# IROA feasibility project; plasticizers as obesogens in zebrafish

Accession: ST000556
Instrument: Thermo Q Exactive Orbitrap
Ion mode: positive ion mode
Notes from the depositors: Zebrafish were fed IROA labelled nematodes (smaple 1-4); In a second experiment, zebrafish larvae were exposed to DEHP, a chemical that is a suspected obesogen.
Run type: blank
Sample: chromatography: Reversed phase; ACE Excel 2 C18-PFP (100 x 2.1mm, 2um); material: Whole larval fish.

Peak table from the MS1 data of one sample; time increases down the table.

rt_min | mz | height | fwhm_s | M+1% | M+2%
0.61 | 94.045 | 1.6e5 | 3 | - | -
0.61 | 142.989 | 1.4e5 | 3 | - | -
0.61 | 185.023 | 1.4e5 | 3 | - | -
0.61 | 119.001 | 1.3e5 | 3 | - | -
0.61 | 195.968 | 1.2e5 | 9 | - | -
0.61 | 105.003 | 9.6e4 | 3 | - | -
0.61 | 197.926 | 9.2e4 | 3 | - | -
0.61 | 156.014 | 8.6e4 | 3 | - | -
0.61 | 279.910 | 7.9e4 | 3 | - | -
0.61 | 154.497 | 6.8e4 | 3 | - | -
0.61 | 151.994 | 6.7e4 | 3 | - | -
0.61 | 154.941 | 5.8e4 | 3 | - | -
0.61 | 173.030 | 5.6e4 | 3 | - | -
0.61 | 281.906 | 5.0e4 | 3 | - | -
0.61 | 93.016 | 4.9e4 | 3 | - | -
0.61 | 139.497 | 4.7e4 | 3 | - | -
0.61 | 133.983 | 4.2e4 | 3 | - | -
0.61 | 110.923 | 3.5e4 | 2 | - | -
0.61 | 104.523 | 3.5e4 | 3 | - | -
0.61 | 72.009 | 6.1e4 | 3 | - | -
0.61 | 155.948 | 5.0e4 | 3 | - | -
0.61 | 132.489 | 3.8e4 | 3 | - | -
0.61 | 174.024 | 3.6e4 | 3 | - | -
0.61 | 232.928 | 1.3e5 | 3 | - | -
0.61 | 255.944 | 6.4e4 | 3 | - | -
0.62 | 282.905 | 1.6e5 | 1 | - | -
0.62 | 120.966 | 5.6e4 | 1 | - | -
0.62 | 133.097 | 4.8e4 | 1 | - | -
0.62 | 250.938 | 3.7e4 | 3 | - | -
0.62 | 224.955 | 1.7e5 | 1 | - | -
0.62 | 350.891 | 1.1e5 | 1 | - | -
0.62 | 142.948 | 1.0e5 | 1 | - | -
0.62 | 418.879 | 6.5e4 | 1 | - | -
0.62 | 128.973 | 4.6e4 | 1 | - | -
0.62 | 486.867 | 4.2e4 | 1 | - | -
0.63 | 204.957 | 2.0e5 | 2 | 14 | -
0.63 | 312.888 | 1.9e5 | 2 | - | -
0.63 | 272.944 | 1.7e5 | 1 | - | -
0.63 | 168.966 | 1.6e5 | 2 | - | -
0.63 | 193.974 | 1.2e5 | 1 | - | -
0.63 | 164.929 | 1.2e5 | 1 | - | -
0.63 | 244.900 | 1.1e5 | 2 | - | -
0.63 | 198.957 | 1.1e5 | 2 | - | -
0.63 | 316.885 | 8.9e4 | 1 | - | -
0.63 | 380.873 | 7.5e4 | 1 | - | -
0.63 | 246.897 | 7.3e4 | 1 | - | -
0.63 | 304.893 | 6.8e4 | 1 | - | -
0.63 | 236.906 | 6.8e4 | 2 | - | -
0.63 | 450.861 | 5.3e4 | 1 | - | -
0.63 | 332.935 | 5.2e4 | 1 | - | -
0.63 | 248.896 | 4.8e4 | 1 | - | -
0.63 | 440.867 | 4.1e4 | 1 | - | -
0.63 | 382.872 | 4.0e4 | 1 | - | -
0.63 | 306.936 | 3.8e4 | 1 | - | -
0.63 | 560.872 | 2.6e5 | 2 | - | -
0.63 | 628.860 | 2.6e5 | 1 | - | -
0.63 | 134.966 | 2.3e5 | 2 | - | -
0.63 | 696.846 | 2.1e5 | 2 | - | -
0.63 | 314.885 | 1.3e5 | 1 | - | -
0.63 | 448.862 | 1.0e5 | 1 | - | -
0.63 | 597.873 | 9.8e4 | 1 | - | -
0.63 | 304.940 | 7.5e4 | 1 | - | -
0.63 | 340.931 | 6.7e4 | 2 | - | -
0.63 | 408.918 | 6.2e4 | 1 | - | -
0.63 | 540.888 | 5.4e4 | 1 | - | -
0.63 | 608.873 | 8.1e4 | 2 | - | -
0.63 | 563.877 | 5.5e4 | 2 | - | -
0.63 | 632.366 | 3.6e4 | 1 | - | -
0.63 | 768.833 | 3.6e4 | 1 | - | -
0.64 | 832.817 | 1.1e5 | 2 | - | -
0.64 | 767.844 | 9.9e4 | 1 | - | -
0.64 | 360.910 | 8.3e4 | 1 | - | -
0.64 | 124.037 | 8.2e4 | 4 | - | -
0.64 | 900.804 | 7.9e4 | 2 | - | -
0.64 | 472.900 | 5.8e4 | 1 | - | -
0.64 | 504.857 | 5.7e4 | 1 | - | -
0.64 | 452.858 | 4.5e4 | 1 | - | -
0.64 | 700.849 | 4.2e4 | 1 | - | -
0.64 | 164.920 | 2.1e5 | 1 | - | -
0.64 | 224.936 | 1.9e5 | 2 | - | -
0.64 | 975.316 | 1.7e5 | 1 | 75 | -
0.64 | 118.972 | 1.7e5 | 2 | - | -
0.64 | 699.857 | 1.6e5 | 1 | - | -
0.64 | 292.922 | 1.5e5 | 2 | - | -
0.64 | 232.908 | 1.2e5 | 1 | - | -
0.64 | 631.870 | 1.1e5 | 1 | - | -
0.64 | 300.895 | 1.0e5 | 1 | - | -
0.64 | 368.881 | 8.3e4 | 1 | - | -
0.64 | 733.851 | 8.3e4 | 1 | - | -
0.64 | 801.837 | 7.7e4 | 1 | - | -
0.64 | 884.164 | 6.9e4 | 1 | - | -
0.64 | 428.895 | 5.8e4 | 1 | - | -
0.64 | 937.806 | 5.8e4 | 1 | - | -
0.64 | 572.844 | 5.6e4 | 1 | - | -
0.64 | 835.831 | 5.4e4 | 1 | - | -
0.64 | 569.865 | 5.4e4 | 1 | - | -
0.64 | 128.953 | 5.0e4 | 1 | - | -
0.64 | 242.925 | 5.0e4 | 3 | - | -
0.64 | 723.856 | 4.9e4 | 1 | - | -
0.64 | 940.813 | 3.1e5 | 1 | - | -
